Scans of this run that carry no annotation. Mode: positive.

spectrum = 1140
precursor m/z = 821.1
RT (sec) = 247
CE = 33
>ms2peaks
285.3 Th, 25
303.3 Th, 60
476.5 Th, 11
494.3 Th, 12
583.5 Th, 60
599.5 Th, 13
627.4 Th, 452
641.5 Th, 281
659.3 Th, 999
789.4 Th, 65
803.4 Th, 312

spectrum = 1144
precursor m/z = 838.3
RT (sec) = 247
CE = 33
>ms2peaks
491.2 Th, 33
552.1 Th, 76
553.0 Th, 27
596.8 Th, 26
603.2 Th, 25
642.4 Th, 39
643.4 Th, 88
657.7 Th, 120
658.8 Th, 30
674.0 Th, 39
675.4 Th, 460
676.5 Th, 202
677.6 Th, 37
682.5 Th, 32
714.4 Th, 384
715.6 Th, 68
729.6 Th, 32
739.6 Th, 48
747.0 Th, 27
771.3 Th, 32
775.5 Th, 43
780.1 Th, 49
783.1 Th, 36
787.2 Th, 65
788.4 Th, 40
791.4 Th, 171
792.3 Th, 41
804.3 Th, 113
805.4 Th, 169
806.6 Th, 71
811.8 Th, 35
818.6 Th, 94
819.3 Th, 999
820.4 Th, 102
824.1 Th, 57
825.1 Th, 27

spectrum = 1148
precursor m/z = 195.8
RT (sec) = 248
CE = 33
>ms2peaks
134.1 Th, 55
135.0 Th, 25
149.1 Th, 13
163.0 Th, 267
163.9 Th, 999
167.2 Th, 17
177.1 Th, 58
178.1 Th, 50
179.1 Th, 25
181.7 Th, 57

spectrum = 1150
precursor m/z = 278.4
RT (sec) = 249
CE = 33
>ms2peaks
83.8 Th, 19
90.8 Th, 145
92.0 Th, 11
105.0 Th, 132
117.0 Th, 153
118.0 Th, 15
141.1 Th, 15
155.1 Th, 98
156.1 Th, 14
178.0 Th, 10
179.0 Th, 23
191.1 Th, 104
192.2 Th, 18
204.9 Th, 28
218.2 Th, 16
233.1 Th, 999
234.2 Th, 183

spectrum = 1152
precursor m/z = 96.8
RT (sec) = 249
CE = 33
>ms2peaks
95.9 Th, 429
96.8 Th, 999

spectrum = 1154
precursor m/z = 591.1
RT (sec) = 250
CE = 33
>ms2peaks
233.3 Th, 28
278.3 Th, 999

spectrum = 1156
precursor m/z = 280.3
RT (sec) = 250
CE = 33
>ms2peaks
84.0 Th, 12
90.9 Th, 92
91.9 Th, 57
105.0 Th, 81
106.0 Th, 62
117.0 Th, 102
118.1 Th, 81
149.0 Th, 77
155.1 Th, 44
156.1 Th, 65
179.9 Th, 12
191.1 Th, 33
192.0 Th, 77
193.0 Th, 11
204.9 Th, 189
206.0 Th, 37
208.3 Th, 11
219.2 Th, 15
233.0 Th, 131
234.0 Th, 999
235.2 Th, 88

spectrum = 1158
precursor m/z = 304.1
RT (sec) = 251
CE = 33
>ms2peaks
111.1 Th, 17
198.6 Th, 20
199.2 Th, 197
229.1 Th, 15
234.1 Th, 13
257.0 Th, 18
258.1 Th, 14
267.2 Th, 17
271.2 Th, 33
272.1 Th, 17
285.3 Th, 174
286.4 Th, 248
287.1 Th, 999
289.4 Th, 15

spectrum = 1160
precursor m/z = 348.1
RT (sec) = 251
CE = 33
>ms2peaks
209.1 Th, 88
227.2 Th, 28
313.2 Th, 122
331.0 Th, 999

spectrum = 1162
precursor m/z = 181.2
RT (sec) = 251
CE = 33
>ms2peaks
132.0 Th, 73
132.9 Th, 682
134.0 Th, 999
135.0 Th, 276
136.0 Th, 22
148.1 Th, 12
148.9 Th, 55
160.9 Th, 22
162.0 Th, 49
163.0 Th, 291
164.1 Th, 33

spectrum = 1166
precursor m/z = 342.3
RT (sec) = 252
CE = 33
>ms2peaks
325.2 Th, 999

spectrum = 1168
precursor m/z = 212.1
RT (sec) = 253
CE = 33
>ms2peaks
193.1 Th, 11
195.0 Th, 999

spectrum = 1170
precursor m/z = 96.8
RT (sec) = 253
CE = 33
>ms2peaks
95.9 Th, 999
96.9 Th, 800

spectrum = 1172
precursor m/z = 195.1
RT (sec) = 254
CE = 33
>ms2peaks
133.0 Th, 100
134.0 Th, 999
135.0 Th, 267

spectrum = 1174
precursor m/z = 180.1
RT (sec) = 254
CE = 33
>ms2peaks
120.9 Th, 11
123.1 Th, 11
132.0 Th, 224
133.0 Th, 999
134.0 Th, 889
135.1 Th, 146
145.2 Th, 12
148.1 Th, 40
151.1 Th, 31
152.0 Th, 19
159.9 Th, 11
161.0 Th, 86
162.1 Th, 131
163.0 Th, 850
180.1 Th, 24

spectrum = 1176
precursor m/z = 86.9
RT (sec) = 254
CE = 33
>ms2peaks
68.9 Th, 11
86.8 Th, 999

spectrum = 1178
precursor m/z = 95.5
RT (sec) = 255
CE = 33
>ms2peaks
95.0 Th, 492
96.0 Th, 999

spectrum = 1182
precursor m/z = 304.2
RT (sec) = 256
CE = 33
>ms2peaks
111.0 Th, 14
199.0 Th, 176
285.2 Th, 47
286.8 Th, 999

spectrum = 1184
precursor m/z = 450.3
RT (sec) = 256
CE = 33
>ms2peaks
433.4 Th, 999

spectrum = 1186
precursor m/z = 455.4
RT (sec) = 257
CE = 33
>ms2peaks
195.4 Th, 21
239.0 Th, 81
257.2 Th, 12
262.3 Th, 12
268.5 Th, 12
275.3 Th, 17
283.1 Th, 24
287.1 Th, 26
293.3 Th, 19
294.4 Th, 27
301.5 Th, 12
302.4 Th, 20
309.2 Th, 33
310.4 Th, 16
311.4 Th, 60
323.2 Th, 29
324.3 Th, 14
327.1 Th, 999
328.3 Th, 170
335.9 Th, 12
365.3 Th, 17
367.4 Th, 203
368.2 Th, 29
374.0 Th, 34
375.4 Th, 13
377.9 Th, 13
384.8 Th, 30
385.5 Th, 57
393.6 Th, 21
400.2 Th, 17
411.4 Th, 373
412.5 Th, 117
418.8 Th, 14
419.4 Th, 12
436.0 Th, 12
437.4 Th, 115

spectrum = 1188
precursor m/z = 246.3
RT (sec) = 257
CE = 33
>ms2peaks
88.0 Th, 140
102.0 Th, 122
106.0 Th, 142
184.2 Th, 10
202.2 Th, 51
228.3 Th, 999
229.3 Th, 143

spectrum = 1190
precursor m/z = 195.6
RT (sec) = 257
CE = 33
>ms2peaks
89.0 Th, 18
121.1 Th, 17
133.0 Th, 32
134.1 Th, 371
135.1 Th, 176
136.0 Th, 19
137.1 Th, 11
138.8 Th, 13
143.9 Th, 19
149.0 Th, 31
150.1 Th, 34
150.9 Th, 20
153.1 Th, 17
161.1 Th, 10
163.0 Th, 711
163.9 Th, 999
167.0 Th, 44
168.2 Th, 16
176.5 Th, 25
177.2 Th, 192
178.1 Th, 151
179.0 Th, 46
180.7 Th, 24
181.8 Th, 55

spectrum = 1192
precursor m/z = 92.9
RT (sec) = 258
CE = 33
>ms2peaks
60.9 Th, 434
65.1 Th, 18
75.0 Th, 16
92.8 Th, 999

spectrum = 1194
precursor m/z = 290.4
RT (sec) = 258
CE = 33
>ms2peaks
228.2 Th, 999
229.3 Th, 141
272.3 Th, 103
273.4 Th, 22

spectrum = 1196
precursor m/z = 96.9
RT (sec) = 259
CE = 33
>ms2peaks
95.9 Th, 999
96.9 Th, 669

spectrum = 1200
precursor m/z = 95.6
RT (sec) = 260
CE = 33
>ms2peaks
94.9 Th, 386
95.9 Th, 999

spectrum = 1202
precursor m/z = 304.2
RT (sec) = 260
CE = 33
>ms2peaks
111.1 Th, 12
135.1 Th, 19
136.1 Th, 11
198.5 Th, 21
199.2 Th, 166
267.3 Th, 16
271.3 Th, 20
284.7 Th, 15
285.5 Th, 87
286.2 Th, 61
286.9 Th, 999

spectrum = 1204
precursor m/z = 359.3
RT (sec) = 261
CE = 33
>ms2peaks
312.3 Th, 99
313.3 Th, 999
314.3 Th, 123
316.3 Th, 47
317.3 Th, 267
318.3 Th, 36
341.3 Th, 16

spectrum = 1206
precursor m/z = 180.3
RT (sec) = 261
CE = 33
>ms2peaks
96.9 Th, 20
98.0 Th, 15
123.0 Th, 12
125.1 Th, 21
132.0 Th, 133
133.1 Th, 826
134.1 Th, 999
135.1 Th, 177
137.1 Th, 10
144.9 Th, 13
147.9 Th, 23
148.9 Th, 11
151.0 Th, 18
161.0 Th, 41
162.2 Th, 86
163.0 Th, 484
180.1 Th, 18

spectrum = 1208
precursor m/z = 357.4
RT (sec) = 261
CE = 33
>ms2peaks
114.8 Th, 24
133.1 Th, 24
185.0 Th, 159
191.4 Th, 17
195.2 Th, 123
199.3 Th, 19
235.0 Th, 22
236.2 Th, 28
244.9 Th, 30
249.2 Th, 15
251.0 Th, 19
254.4 Th, 21
265.3 Th, 22
267.2 Th, 25
268.1 Th, 19
269.2 Th, 17
285.3 Th, 35
286.2 Th, 18
287.2 Th, 15
288.9 Th, 23
294.4 Th, 15
295.3 Th, 40
303.4 Th, 16
309.7 Th, 23
311.2 Th, 139
312.3 Th, 999
314.5 Th, 18
315.4 Th, 47
316.4 Th, 297
320.7 Th, 15
321.4 Th, 41
324.2 Th, 48
325.2 Th, 40
338.1 Th, 77
339.2 Th, 248
340.2 Th, 71

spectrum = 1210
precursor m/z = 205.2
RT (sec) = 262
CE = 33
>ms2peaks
145.1 Th, 15
149.0 Th, 91
159.0 Th, 15
169.0 Th, 77
170.1 Th, 290
172.0 Th, 11
172.9 Th, 22
174.0 Th, 23
186.1 Th, 445
187.1 Th, 999
188.1 Th, 57

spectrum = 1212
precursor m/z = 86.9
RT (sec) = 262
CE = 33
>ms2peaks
68.9 Th, 17
87.0 Th, 999

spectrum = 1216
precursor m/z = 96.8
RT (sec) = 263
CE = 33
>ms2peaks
95.8 Th, 999
96.9 Th, 691

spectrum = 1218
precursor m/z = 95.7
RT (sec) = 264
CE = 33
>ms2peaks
95.0 Th, 481
95.9 Th, 999

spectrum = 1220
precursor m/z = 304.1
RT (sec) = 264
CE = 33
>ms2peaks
111.0 Th, 17
199.1 Th, 205
257.0 Th, 15
267.3 Th, 10
269.3 Th, 23
270.9 Th, 12
272.2 Th, 19
284.5 Th, 18
285.4 Th, 71
286.0 Th, 42
286.8 Th, 999

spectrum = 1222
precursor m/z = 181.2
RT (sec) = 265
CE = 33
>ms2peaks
95.0 Th, 10
107.0 Th, 13
120.9 Th, 14
123.1 Th, 10
132.0 Th, 62
132.9 Th, 692
133.9 Th, 999
135.0 Th, 300
136.0 Th, 19
139.1 Th, 12
145.0 Th, 20
149.0 Th, 54
153.2 Th, 13
161.0 Th, 21
162.1 Th, 68
163.0 Th, 314
164.0 Th, 39

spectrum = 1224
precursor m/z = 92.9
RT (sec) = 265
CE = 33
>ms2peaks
60.9 Th, 250
61.9 Th, 4
63.9 Th, 7
74.0 Th, 8
74.9 Th, 18
93.1 Th, 999

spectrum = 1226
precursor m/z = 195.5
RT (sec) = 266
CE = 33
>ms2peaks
88.9 Th, 11
120.8 Th, 16
133.0 Th, 30
133.9 Th, 91
135.0 Th, 56
137.1 Th, 10
138.1 Th, 11
139.0 Th, 25
144.1 Th, 26
148.3 Th, 10
149.2 Th, 32
150.0 Th, 17
151.0 Th, 14
153.1 Th, 14
159.0 Th, 11
163.0 Th, 698
163.9 Th, 999
167.0 Th, 51
168.0 Th, 17
177.1 Th, 193
178.0 Th, 145
179.0 Th, 49
180.8 Th, 28
181.8 Th, 47

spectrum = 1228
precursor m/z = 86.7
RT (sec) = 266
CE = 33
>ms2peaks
69.0 Th, 10
86.9 Th, 999

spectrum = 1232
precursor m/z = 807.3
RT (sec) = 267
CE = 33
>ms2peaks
490.4 Th, 15
522.5 Th, 12
613.5 Th, 276
643.4 Th, 10
644.8 Th, 18
645.4 Th, 137
652.5 Th, 44
684.4 Th, 52
757.6 Th, 15
773.4 Th, 12
775.5 Th, 999

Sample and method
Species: Nicotiana tabacum
Material: leaf
Method: LC-MS positive ion mode, Thermo LTQ
Strain: White Burley
Title: M-CMV infected Nicotiana tabacum
